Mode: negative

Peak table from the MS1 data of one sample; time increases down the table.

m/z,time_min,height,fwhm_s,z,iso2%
1272.531,36.82,4.6e4,14,1,19
1128.515,36.82,4.0e4,11,1,-
1180.581,36.82,3.7e4,12,1,15
1170.476,36.82,3.4e4,12,1,104
1198.476,36.82,2.8e4,10,1,65
1194.515,36.82,2.6e4,12,-,-
1266.515,36.84,3.7e4,14,1,23
1220.516,36.84,1.8e4,12,1,-
1210.592,36.87,2.4e4,14,-,-
1240.603,36.95,2.4e4,13,1,30
825.249,36.97,2.2e4,13,1,-
1244.536,37.06,3.3e4,12,1,21
1108.556,37.08,2.5e6,10,1,21
1176.548,37.08,4.0e5,10,1,20
554.281,37.08,1.1e5,10,2,-
1282.525,37.08,1.1e5,12,1,80
1098.529,37.08,7.2e4,10,1,50
1062.552,37.08,5.9e4,10,1,17
369.525,37.08,5.7e4,10,3,-
1238.520,37.08,2.5e4,12,1,-
1144.479,37.08,2.5e4,8,1,-
1152.586,37.08,2.4e4,10,1,16
1166.519,37.08,2.2e4,10,1,44
1142.481,37.08,2.2e4,10,1,-
1090.547,37.20,2.1e4,13,1,25
218.962,37.23,2.8e4,39,-,-
1214.526,37.32,5.4e4,9,1,-
1320.504,37.32,2.1e4,8,1,69
1162.511,37.35,2.5e4,11,-,-
573.273,37.35,2.3e4,7,-,-
1209.512,37.37,3.9e4,10,-,-
1381.658,37.37,3.8e4,10,1,49
1077.545,37.37,2.5e4,29,-,-
540.781,37.39,3.6e4,32,-,-
1093.304,37.39,2.0e4,11,-,-
1078.674,37.41,3.9e4,28,1,-
1078.354,37.41,2.7e4,31,1,-
1078.326,37.41,2.5e4,30,2,-
1033.545,37.43,3.6e5,27,1,-
1079.406,37.43,2.0e4,32,-,-
